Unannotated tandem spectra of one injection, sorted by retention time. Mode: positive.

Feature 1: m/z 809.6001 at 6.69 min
• 579.5355 -- 10000
• 721.4736 -- 352
• 722.4788 -- 3039
• 792.5740 -- 2330
• 809.6003 -- 1822

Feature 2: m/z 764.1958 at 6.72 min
• 373.0990 -- 340
• 579.5341 -- 10000
• 764.1922 -- 2294

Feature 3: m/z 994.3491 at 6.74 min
• 88.1133 -- 2946
• 355.0662 -- 1564
• 367.1272 -- 578
• 371.1004 -- 1919
• 663.1973 -- 699
• 737.2167 -- 2007
• 808.4886 -- 1201
• 821.0553 -- 692
• 934.4193 -- 1707
• 959.2711 -- 10000

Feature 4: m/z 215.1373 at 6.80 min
• 59.0632 -- 963
• 69.9624 -- 1130
• 113.9508 -- 10000
• 131.0808 -- 1443
• 131.9621 -- 1410
• 154.9772 -- 7979
• 173.0877 -- 704
• 173.1282 -- 2656
• 197.1168 -- 1377
• 198.0806 -- 812

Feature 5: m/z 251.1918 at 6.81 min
• 59.0568 -- 681
• 102.1290 -- 820
• 121.0263 -- 792
• 149.0231 -- 8491
• 149.0585 -- 1052
• 177.0533 -- 1840
• 205.0819 -- 664
• 209.1747 -- 611
• 233.1158 -- 2048
• 251.1953 -- 10000

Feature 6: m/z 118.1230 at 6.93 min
• 58.0692 -- 2188
• 72.0831 -- 1644
• 74.0620 -- 542
• 86.0977 -- 10000
• 100.1122 -- 473
• 101.1201 -- 1312
• 118.1229 -- 9429

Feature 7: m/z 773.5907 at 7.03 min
• 184.0726 -- 1558
• 601.5161 -- 733
• 725.5050 -- 1399
• 762.5999 -- 10000
• 763.6037 -- 314
• 773.5858 -- 2314

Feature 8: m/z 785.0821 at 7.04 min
• 146.9817 -- 1915
• 455.2608 -- 633
• 579.5352 -- 2914
• 580.5356 -- 1385
• 601.5128 -- 7393
• 602.5176 -- 3099
• 725.5063 -- 10000
• 726.5112 -- 5511
• 785.0853 -- 6440

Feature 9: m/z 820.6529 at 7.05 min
• 184.0735 -- 1101
• 762.5991 -- 10000
• 820.6526 -- 1932

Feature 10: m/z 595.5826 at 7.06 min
• 59.0651 -- 807
• 264.2706 -- 2798
• 265.2737 -- 1687
• 517.5032 -- 295
• 517.5240 -- 147
• 535.5273 -- 899
• 537.5309 -- 150
• 577.5380 -- 1990
• 578.5342 -- 3325
• 595.5832 -- 10000

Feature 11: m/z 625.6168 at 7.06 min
• 74.0978 -- 1715
• 264.2662 -- 2527
• 282.2848 -- 322
• 516.5168 -- 545
• 534.5212 -- 8047
• 552.5288 -- 3020
• 623.6187 -- 299
• 625.6216 -- 10000

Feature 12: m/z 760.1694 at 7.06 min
• 267.0042 -- 2511
• 281.0530 -- 7302
• 341.0235 -- 5680
• 355.0629 -- 9862
• 371.1057 -- 3913
• 429.0802 -- 2123
• 429.0984 -- 1062
• 431.1020 -- 2128
• 445.1178 -- 4324
• 574.5164 -- 10000

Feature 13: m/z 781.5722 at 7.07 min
• 433.2757 -- 177
• 492.3431 -- 1792
• 534.5216 -- 196
• 579.5193 -- 170
• 579.5411 -- 265
• 646.4380 -- 607
• 654.3040 -- 290
• 741.4797 -- 231
• 762.5930 -- 508
• 781.5730 -- 10000

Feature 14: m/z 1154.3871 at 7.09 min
• 184.0736 -- 839
• 516.5147 -- 974
• 516.5356 -- 844
• 534.5204 -- 5596
• 725.5051 -- 1166
• 762.5680 -- 1329
• 762.5965 -- 6919
• 762.6352 -- 1537
• 784.5803 -- 10000
• 1154.3934 -- 8574

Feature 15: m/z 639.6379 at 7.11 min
• 88.1138 -- 4124
• 264.2689 -- 842
• 516.5160 -- 211
• 534.5237 -- 3101
• 552.5340 -- 1199
• 639.6389 -- 10000

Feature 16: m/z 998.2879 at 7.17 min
• 281.0512 -- 721
• 341.0182 -- 702
• 355.0701 -- 2111
• 371.1016 -- 2625
• 429.0891 -- 1882
• 445.1206 -- 1726
• 503.1079 -- 1050
• 519.1387 -- 371
• 963.2511 -- 1635
• 998.2869 -- 10000

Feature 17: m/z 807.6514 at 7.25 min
• 537.3900 -- 405
• 579.5312 -- 10000
• 580.5435 -- 456
• 720.5522 -- 6685
• 807.6573 -- 7896

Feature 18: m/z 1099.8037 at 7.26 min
• 579.5337 -- 2252
• 580.5386 -- 1022
• 586.2107 -- 103
• 699.4912 -- 435
• 720.5590 -- 704
• 721.5480 -- 306
• 742.5326 -- 895
• 743.5526 -- 116
• 759.5152 -- 204
• 1099.7981 -- 10000

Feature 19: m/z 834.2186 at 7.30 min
• 223.0634 -- 301
• 266.9992 -- 239
• 281.0511 -- 540
• 297.0825 -- 240
• 341.0183 -- 503
• 355.0699 -- 2346
• 371.1015 -- 2927
• 429.0884 -- 980
• 445.1197 -- 1282
• 834.2191 -- 10000

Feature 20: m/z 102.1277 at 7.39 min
• 58.0680 -- 1320
• 60.0483 -- 5806
• 60.0843 -- 2393
• 72.0850 -- 258
• 74.0992 -- 817
• 84.0844 -- 283
• 102.1292 -- 10000

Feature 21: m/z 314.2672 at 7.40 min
• 88.1148 -- 1088
• 91.0552 -- 1361
• 121.1034 -- 834
• 135.1188 -- 1010
• 195.1357 -- 968
• 243.2123 -- 1683
• 261.2188 -- 3140
• 279.2315 -- 10000
• 297.2428 -- 5767
• 314.2709 -- 3855

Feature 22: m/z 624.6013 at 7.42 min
• 59.0659 -- 3593
• 88.1124 -- 10000
• 221.0816 -- 2319
• 281.2947 -- 872
• 537.5398 -- 2410
• 548.5250 -- 1217
• 548.5414 -- 609
• 564.4193 -- 2470
• 607.3517 -- 2561
• 607.3943 -- 3843

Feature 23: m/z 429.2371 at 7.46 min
• 59.0639 -- 692
• 88.1113 -- 627
• 89.1189 -- 288
• 102.1256 -- 630
• 328.0798 -- 316
• 350.9669 -- 326
• 368.9848 -- 334
• 383.3239 -- 540
• 383.3584 -- 426
• 429.2420 -- 10000

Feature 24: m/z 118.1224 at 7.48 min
• 58.0683 -- 1870
• 72.0830 -- 1620
• 74.0615 -- 331
• 86.0985 -- 10000
• 100.1137 -- 560
• 101.1206 -- 1173
• 118.1244 -- 9233

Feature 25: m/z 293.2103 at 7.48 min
• 88.1140 -- 982
• 102.1278 -- 2861
• 131.0831 -- 373
• 172.9875 -- 514
• 209.1154 -- 894
• 237.1094 -- 737
• 251.1847 -- 309
• 275.1931 -- 324
• 275.2107 -- 216
• 293.2081 -- 10000

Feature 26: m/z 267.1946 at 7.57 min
• 95.0523 -- 1544
• 98.9847 -- 7515
• 117.0684 -- 1713
• 133.0654 -- 1826
• 175.1500 -- 2096
• 184.1829 -- 7906
• 211.1098 -- 1726
• 225.0784 -- 1781
• 239.2024 -- 4287
• 249.1857 -- 10000

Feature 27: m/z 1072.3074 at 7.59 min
• 281.0513 -- 490
• 341.0179 -- 420
• 355.0693 -- 1777
• 371.1013 -- 1976
• 429.0893 -- 1300
• 445.1202 -- 1437
• 503.1067 -- 664
• 519.1388 -- 312
• 1037.2689 -- 1426
• 1072.3057 -- 10000

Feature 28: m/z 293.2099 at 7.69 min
• 88.1133 -- 1720
• 102.1289 -- 3892
• 172.9866 -- 331
• 201.1147 -- 357
• 210.1510 -- 284
• 237.1152 -- 1027
• 251.1292 -- 547
• 275.1572 -- 417
• 275.2123 -- 402
• 293.2092 -- 10000

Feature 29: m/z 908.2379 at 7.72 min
• 266.9983 -- 212
• 281.0503 -- 539
• 341.0178 -- 612
• 355.0695 -- 1840
• 371.1005 -- 2441
• 429.0893 -- 1044
• 445.1190 -- 1619
• 503.1048 -- 209
• 519.1337 -- 335
• 908.2365 -- 10000

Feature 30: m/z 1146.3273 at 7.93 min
• 281.0507 -- 461
• 341.0177 -- 459
• 355.0699 -- 1650
• 371.1011 -- 1744
• 429.0887 -- 1528
• 445.1203 -- 1302
• 503.1077 -- 588
• 519.1385 -- 289
• 1111.2891 -- 1726
• 1146.3237 -- 10000

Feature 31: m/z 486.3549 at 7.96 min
• 59.0670 -- 166
• 88.1135 -- 4368
• 132.1419 -- 151
• 299.1546 -- 159
• 381.9433 -- 205
• 399.2496 -- 367
• 451.4067 -- 139
• 469.3431 -- 170
• 469.4419 -- 170
• 486.3540 -- 10000

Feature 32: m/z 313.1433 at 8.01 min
• 59.0629 -- 399
• 91.0554 -- 7266
• 149.0235 -- 10000
• 205.0854 -- 2834
• 239.0712 -- 513
• 277.2171 -- 405
• 278.2218 -- 671
• 295.2325 -- 443
• 296.2287 -- 2076
• 313.1433 -- 5669

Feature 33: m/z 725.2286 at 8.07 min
• 59.0643 -- 1257
• 335.1251 -- 876
• 413.2679 -- 819
• 602.9385 -- 433
• 662.9641 -- 713
• 663.0138 -- 389
• 665.0237 -- 325
• 690.5067 -- 331
• 708.4125 -- 268
• 725.2308 -- 10000

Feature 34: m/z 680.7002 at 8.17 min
• 88.1130 -- 938
• 495.2679 -- 1404
• 551.3275 -- 1750
• 593.5970 -- 592
• 607.3909 -- 2847
• 663.4540 -- 10000
• 680.7014 -- 6060

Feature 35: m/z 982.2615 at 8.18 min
• 281.0506 -- 360
• 297.0821 -- 174
• 341.0177 -- 401
• 355.0700 -- 1400
• 371.1018 -- 1744
• 429.0895 -- 751
• 445.1186 -- 1238
• 503.1050 -- 166
• 519.1422 -- 255
• 982.2582 -- 10000

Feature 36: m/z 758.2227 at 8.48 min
• 147.0654 -- 230
• 207.0321 -- 170
• 221.0842 -- 479
• 281.0513 -- 2136
• 341.0185 -- 964
• 355.0704 -- 745
• 415.0373 -- 731
• 429.0891 -- 1293
• 503.1075 -- 1808
• 758.2193 -- 10000

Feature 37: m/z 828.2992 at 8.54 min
• 88.1127 -- 2542
• 407.1998 -- 224
• 579.5316 -- 229
• 733.4976 -- 193
• 743.4601 -- 194
• 770.6102 -- 264
• 792.0383 -- 267
• 811.4919 -- 180
• 811.7075 -- 226
• 828.2930 -- 10000

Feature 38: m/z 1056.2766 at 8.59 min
• 281.0508 -- 240
• 297.0815 -- 91
• 341.0178 -- 280
• 355.0695 -- 1006
• 371.0995 -- 1473
• 429.0881 -- 593
• 445.1192 -- 905
• 503.1069 -- 148
• 519.1378 -- 196
• 1056.2743 -- 10000

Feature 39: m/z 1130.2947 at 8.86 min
• 266.9980 -- 79
• 281.0509 -- 223
• 341.0177 -- 265
• 355.0693 -- 898
• 371.1004 -- 1494
• 429.0882 -- 634
• 445.1194 -- 1043
• 503.1060 -- 169
• 519.1369 -- 231
• 1130.2920 -- 10000

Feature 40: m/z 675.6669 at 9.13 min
• 360.3520 -- 7622
• 640.6279 -- 10000
• 658.6374 -- 594
• 675.6656 -- 2891

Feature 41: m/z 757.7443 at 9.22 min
• 100.1127 -- 2553
• 337.2422 -- 1317
• 338.2445 -- 872
• 397.3000 -- 139
• 398.2932 -- 169
• 696.5827 -- 249
• 697.5883 -- 3887
• 757.7437 -- 10000

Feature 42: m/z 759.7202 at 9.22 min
• 100.1129 -- 3361
• 101.1123 -- 2015
• 102.0932 -- 5960
• 102.1286 -- 9919
• 337.2405 -- 4831
• 640.6305 -- 10000
• 696.5817 -- 8818
• 697.5739 -- 1212
• 699.5651 -- 977
• 699.5940 -- 2946

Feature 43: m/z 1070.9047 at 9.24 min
• 413.2657 -- 8560
• 680.6160 -- 10000
• 1070.8969 -- 8960

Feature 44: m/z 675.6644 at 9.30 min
• 360.3522 -- 1416
• 640.6279 -- 10000
• 675.6655 -- 1327

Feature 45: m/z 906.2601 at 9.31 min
• 221.0834 -- 299
• 281.0506 -- 329
• 295.1028 -- 129
• 341.0174 -- 412
• 355.0695 -- 1113
• 415.0384 -- 97
• 429.0876 -- 1676
• 503.1088 -- 172
• 889.2338 -- 118
• 906.2578 -- 10000

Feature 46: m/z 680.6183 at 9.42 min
• 439.2023 -- 125
• 495.2650 -- 539
• 551.3286 -- 676
• 607.3923 -- 1082
• 663.4530 -- 3679
• 680.6202 -- 10000

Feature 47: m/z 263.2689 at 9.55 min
• 86.0977 -- 1208
• 132.1385 -- 10000
• 143.0553 -- 405
• 203.1121 -- 312
• 263.2697 -- 3013

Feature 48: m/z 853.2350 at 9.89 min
• 547.7653 -- 264
• 548.7707 -- 2998
• 549.7776 -- 1738
• 550.7798 -- 199
• 611.8777 -- 131
• 612.8845 -- 1683
• 613.8904 -- 717
• 853.2309 -- 10000

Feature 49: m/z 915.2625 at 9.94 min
• 223.0630 -- 583
• 266.9987 -- 565
• 281.0511 -- 1462
• 297.0835 -- 649
• 341.0180 -- 1284
• 355.0695 -- 4292
• 371.1017 -- 4424
• 429.0896 -- 2296
• 445.1187 -- 2308
• 915.2642 -- 10000

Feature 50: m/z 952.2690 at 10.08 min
• 266.9981 -- 592
• 281.0503 -- 1224
• 341.0186 -- 985
• 355.0687 -- 3948
• 371.0999 -- 4043
• 429.0878 -- 2150
• 445.1193 -- 1975
• 503.1039 -- 579
• 845.5456 -- 598
• 952.2712 -- 10000

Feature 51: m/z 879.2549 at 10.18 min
• 574.7910 -- 810
• 575.7949 -- 1025
• 576.8035 -- 1060
• 577.8092 -- 715
• 578.8149 -- 652
• 606.8468 -- 516
• 607.8528 -- 575
• 608.8607 -- 517
• 609.8680 -- 475
• 879.2516 -- 10000

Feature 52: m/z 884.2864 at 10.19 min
• 578.8176 -- 246
• 579.8222 -- 2109
• 580.8293 -- 1884
• 581.8326 -- 685
• 582.8539 -- 73
• 610.8751 -- 148
• 611.8802 -- 1049
• 612.8853 -- 984
• 613.8909 -- 280
• 884.2837 -- 10000

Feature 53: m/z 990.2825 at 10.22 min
• 297.0801 -- 631
• 341.0156 -- 507
• 355.0663 -- 1907
• 371.0966 -- 1802
• 372.0981 -- 765
• 429.0895 -- 1000
• 445.1213 -- 1394
• 446.1138 -- 977
• 908.2974 -- 2161
• 990.2839 -- 10000

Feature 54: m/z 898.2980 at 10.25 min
• 593.8399 -- 1406
• 594.8447 -- 1471
• 595.8512 -- 1218
• 596.8572 -- 687
• 597.8640 -- 312
• 609.8669 -- 823
• 610.8748 -- 748
• 611.8788 -- 563
• 612.8849 -- 278
• 898.2996 -- 10000

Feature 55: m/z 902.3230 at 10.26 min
• 596.8579 -- 500
• 597.8636 -- 5366
• 598.8682 -- 526
• 612.8852 -- 264
• 613.8923 -- 3213
• 614.8958 -- 271
• 902.3235 -- 10000

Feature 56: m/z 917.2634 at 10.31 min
• 611.8777 -- 809
• 612.8859 -- 10000
• 613.8920 -- 5647
• 614.8949 -- 459
• 917.2583 -- 4460

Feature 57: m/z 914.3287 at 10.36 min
• 608.8597 -- 541
• 609.8654 -- 4509
• 610.8723 -- 4600
• 611.8781 -- 3755
• 612.8846 -- 2499
• 613.8911 -- 1273
• 614.8955 -- 163
• 914.3243 -- 10000

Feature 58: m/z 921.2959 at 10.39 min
• 612.8831 -- 70
• 613.8905 -- 408
• 614.8948 -- 1324
• 615.8979 -- 2103
• 616.9007 -- 1906
• 617.9042 -- 72
• 632.8541 -- 80
• 633.8593 -- 78
• 918.3552 -- 83
• 921.3027 -- 10000

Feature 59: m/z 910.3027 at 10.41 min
• 604.8337 -- 139
• 605.8397 -- 1132
• 606.8456 -- 1785
• 607.8511 -- 1630
• 608.8579 -- 1400
• 609.8649 -- 1129
• 610.8698 -- 957
• 611.8792 -- 620
• 612.8843 -- 303
• 910.3004 -- 10000

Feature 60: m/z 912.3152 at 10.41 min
• 606.8488 -- 207
• 607.8530 -- 2181
• 608.8599 -- 2717
• 609.8658 -- 2365
• 610.8716 -- 1744
• 611.8778 -- 1294
• 612.8845 -- 768
• 613.8859 -- 302
• 912.3120 -- 10000

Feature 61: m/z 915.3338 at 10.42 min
• 609.8643 -- 765
• 610.8709 -- 5117
• 611.8773 -- 5259
• 612.8834 -- 3894
• 613.8898 -- 1763
• 614.8925 -- 274
• 915.3277 -- 10000

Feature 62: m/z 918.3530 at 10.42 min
• 612.8826 -- 2463
• 613.8881 -- 7334
• 614.8958 -- 2465
• 615.8951 -- 229
• 918.3452 -- 10000

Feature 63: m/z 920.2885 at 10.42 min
• 612.8857 -- 328
• 613.8889 -- 3879
• 614.8932 -- 8982
• 615.8958 -- 10000
• 616.8991 -- 564

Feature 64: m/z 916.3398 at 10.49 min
• 610.8723 -- 364
• 611.8785 -- 3772
• 612.8850 -- 3416
• 613.8907 -- 1327
• 614.8943 -- 155
• 916.3371 -- 10000

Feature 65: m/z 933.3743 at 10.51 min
• 611.8777 -- 109
• 612.8864 -- 1400
• 613.8913 -- 806
• 627.9072 -- 253
• 628.9144 -- 2922
• 629.9193 -- 1591
• 630.9256 -- 138
• 933.3744 -- 10000

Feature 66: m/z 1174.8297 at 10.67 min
• 281.0490 -- 325
• 341.0186 -- 369
• 355.0694 -- 1157
• 356.0673 -- 289
• 371.0993 -- 1210
• 429.0863 -- 744
• 445.1207 -- 930
• 446.1227 -- 284
• 503.1048 -- 330
• 1174.8267 -- 10000

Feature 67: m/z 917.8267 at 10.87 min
• 69.0480 -- 825
• 612.8924 -- 1674
• 613.8925 -- 1500
• 822.4465 -- 705
• 840.4569 -- 475
• 856.8030 -- 925
• 857.8062 -- 2117
• 873.7706 -- 726
• 882.5527 -- 487
• 917.8290 -- 10000

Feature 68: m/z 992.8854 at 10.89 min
• 102.0927 -- 3110
• 144.1010 -- 3235
• 579.5421 -- 2485
• 580.5406 -- 1382
• 871.7594 -- 1467
• 871.7839 -- 5195
• 872.8120 -- 1355
• 932.7708 -- 5781
• 951.7388 -- 2477
• 992.8808 -- 10000

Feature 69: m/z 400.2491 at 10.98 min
• 74.0985 -- 351
• 88.1135 -- 10000
• 102.1282 -- 688
• 132.1378 -- 383
• 271.1532 -- 812
• 383.2340 -- 412
• 383.2793 -- 1119
• 400.2509 -- 5928

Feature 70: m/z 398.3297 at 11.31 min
• 88.1133 -- 10000
• 102.1287 -- 7627
• 116.1438 -- 1166
• 316.1916 -- 872
• 337.9665 -- 832
• 357.1469 -- 1236
• 363.2894 -- 527
• 363.3239 -- 815
• 381.3332 -- 1179
• 381.3695 -- 1130

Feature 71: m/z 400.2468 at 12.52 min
• 74.0982 -- 351
• 88.1134 -- 10000
• 102.1286 -- 544
• 132.1393 -- 392
• 271.1536 -- 854
• 383.2803 -- 1054
• 400.2502 -- 6084

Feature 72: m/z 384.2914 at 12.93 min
• 88.1131 -- 10000
• 102.1281 -- 1087
• 116.1434 -- 458
• 193.0851 -- 372
• 255.1255 -- 788
• 311.1892 -- 382
• 349.3045 -- 500
• 367.2672 -- 1434
• 367.3239 -- 334
• 367.3573 -- 652

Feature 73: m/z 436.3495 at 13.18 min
• 71.0868 -- 818
• 88.1138 -- 3102
• 149.0226 -- 5017
• 275.1648 -- 900
• 305.1561 -- 976
• 383.3283 -- 1223
• 391.2845 -- 2828
• 401.2189 -- 1053
• 419.3164 -- 10000
• 419.3511 -- 1111

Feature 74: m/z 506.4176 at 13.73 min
• 88.1130 -- 3557
• 116.1433 -- 10000
• 251.0913 -- 515
• 506.4200 -- 6450

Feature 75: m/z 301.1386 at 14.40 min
• 88.1140 -- 800
• 180.9778 -- 10000
• 240.9939 -- 651
• 241.0354 -- 1968
• 283.1691 -- 651
• 284.1807 -- 1595
• 284.2283 -- 408
• 284.2712 -- 724
• 284.2949 -- 1145
• 301.1411 -- 7646

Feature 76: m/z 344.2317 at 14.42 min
• 88.1135 -- 800
• 98.9844 -- 978
• 133.0855 -- 445
• 174.9922 -- 901
• 215.0251 -- 572
• 250.9997 -- 952
• 327.0076 -- 2457
• 327.0775 -- 10000
• 327.2019 -- 2888
• 344.2313 -- 2659

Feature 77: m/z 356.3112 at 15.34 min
• 88.1132 -- 10000
• 102.1283 -- 2043
• 227.1273 -- 1852
• 249.1837 -- 733
• 253.1424 -- 462
• 339.2024 -- 1328
• 339.2502 -- 927
• 339.2881 -- 722
• 339.3233 -- 749
• 356.3138 -- 7427

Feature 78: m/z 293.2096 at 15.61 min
• 88.1136 -- 1812
• 102.1287 -- 4951
• 149.0230 -- 260
• 172.9872 -- 941
• 233.0378 -- 452
• 233.0732 -- 386
• 237.1122 -- 349
• 256.9620 -- 411
• 275.2029 -- 497
• 293.2094 -- 10000

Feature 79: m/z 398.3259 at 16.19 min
• 88.1133 -- 4917
• 102.1285 -- 3508
• 116.1443 -- 537
• 338.9680 -- 302
• 357.1468 -- 811
• 363.3310 -- 337
• 381.2273 -- 320
• 381.3383 -- 665
• 381.3655 -- 370
• 398.3249 -- 10000

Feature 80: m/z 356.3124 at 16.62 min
• 88.1133 -- 10000
• 102.1283 -- 1991
• 227.1278 -- 1838
• 249.1855 -- 923
• 339.1805 -- 464
• 339.2040 -- 956
• 339.2457 -- 798
• 339.2887 -- 511
• 339.3278 -- 966
• 356.3169 -- 7935

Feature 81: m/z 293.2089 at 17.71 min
• 88.1132 -- 2249
• 98.9761 -- 343
• 102.1286 -- 6494
• 172.9875 -- 942
• 233.0359 -- 490
• 233.0713 -- 538
• 237.1119 -- 639
• 256.9626 -- 1048
• 275.2015 -- 468
• 293.2093 -- 10000

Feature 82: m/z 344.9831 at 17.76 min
• 104.9932 -- 2391
• 180.9788 -- 728
• 181.0149 -- 3965
• 225.0071 -- 909
• 241.0719 -- 866
• 262.9816 -- 9492
• 285.0613 -- 815
• 328.0824 -- 4104
• 328.2023 -- 887
• 344.9848 -- 10000

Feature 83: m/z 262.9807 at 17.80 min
• 82.9995 -- 831
• 86.0977 -- 1528
• 101.0095 -- 1495
• 104.9932 -- 1476
• 132.1385 -- 10000
• 143.0191 -- 1187
• 143.0549 -- 2246
• 203.0758 -- 1315
• 203.1127 -- 1346
• 262.9814 -- 3735

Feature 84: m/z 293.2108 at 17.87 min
• 88.1148 -- 324
• 102.1286 -- 2068
• 149.0265 -- 401
• 195.1012 -- 262
• 237.1126 -- 434
• 256.9686 -- 527
• 275.1708 -- 156
• 275.1966 -- 78
• 275.2083 -- 156
• 293.2083 -- 10000

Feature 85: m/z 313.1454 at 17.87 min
• 59.0653 -- 938
• 91.0553 -- 7739
• 149.0229 -- 10000
• 205.0877 -- 4133
• 229.1569 -- 659
• 278.2179 -- 998
• 278.2334 -- 771
• 296.1996 -- 655
• 296.2306 -- 2581
• 313.1444 -- 5981

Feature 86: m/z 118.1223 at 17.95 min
• 58.0686 -- 3464
• 59.0578 -- 348
• 59.0765 -- 344
• 72.0839 -- 2332
• 74.0622 -- 586
• 86.0981 -- 10000
• 100.1131 -- 641
• 101.1206 -- 1736
• 118.1244 -- 9512

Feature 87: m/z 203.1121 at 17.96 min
• 82.9998 -- 9565
• 101.0103 -- 8125
• 123.0788 -- 1987
• 143.0195 -- 3347
• 143.0556 -- 10000
• 151.0769 -- 1554
• 161.0663 -- 1624
• 161.0886 -- 1404
• 186.1086 -- 1469
• 203.1127 -- 3560

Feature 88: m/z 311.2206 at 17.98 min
• 168.1036 -- 2151
• 221.1158 -- 3289
• 251.0194 -- 2389
• 269.1348 -- 1484
• 275.1956 -- 1959
• 276.2056 -- 2756
• 277.1859 -- 2510
• 293.2108 -- 6457
• 294.1718 -- 5345
• 294.2086 -- 10000

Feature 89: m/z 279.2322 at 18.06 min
• 98.9764 -- 10000
• 136.9207 -- 375
• 149.0230 -- 2422
• 158.9961 -- 8076
• 159.0319 -- 5186
• 201.0457 -- 3105
• 219.0173 -- 1243
• 219.0530 -- 2839
• 219.0891 -- 1335
• 279.2301 -- 354

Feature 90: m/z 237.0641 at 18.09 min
• 98.9765 -- 10000
• 99.0095 -- 312
• 158.9963 -- 5391
• 159.0321 -- 4207
• 177.0061 -- 341
• 195.9618 -- 399
• 219.0170 -- 960
• 219.0531 -- 1768
• 219.0876 -- 1349

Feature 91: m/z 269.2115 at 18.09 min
• 59.0654 -- 1086
• 109.1013 -- 1042
• 135.0762 -- 1643
• 173.1274 -- 1094
• 215.1913 -- 1220
• 223.2120 -- 1438
• 251.2023 -- 5181
• 252.1579 -- 2113
• 252.1902 -- 1057
• 269.2083 -- 10000

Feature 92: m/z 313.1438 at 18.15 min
• 59.0644 -- 654
• 91.0551 -- 7900
• 149.0235 -- 10000
• 205.0855 -- 3293
• 239.0718 -- 396
• 278.2216 -- 627
• 295.2327 -- 426
• 296.1918 -- 382
• 296.2297 -- 2471
• 313.1434 -- 5371

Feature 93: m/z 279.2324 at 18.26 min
• 98.9765 -- 10000
• 149.0232 -- 2382
• 158.9965 -- 8608
• 159.0324 -- 5298
• 201.0463 -- 3040
• 205.0867 -- 318
• 219.0188 -- 1459
• 219.0540 -- 3508
• 219.0900 -- 1132
• 279.2310 -- 334

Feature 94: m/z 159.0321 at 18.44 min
• 54.9893 -- 1342
• 56.9684 -- 322
• 71.9543 -- 507
• 97.0662 -- 823
• 98.9762 -- 10000
• 141.0912 -- 1294
• 159.0321 -- 759

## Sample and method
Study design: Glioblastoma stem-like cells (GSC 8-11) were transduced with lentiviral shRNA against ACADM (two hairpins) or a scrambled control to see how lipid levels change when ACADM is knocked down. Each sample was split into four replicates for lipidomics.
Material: standard lipid mix
Run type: standard
Project: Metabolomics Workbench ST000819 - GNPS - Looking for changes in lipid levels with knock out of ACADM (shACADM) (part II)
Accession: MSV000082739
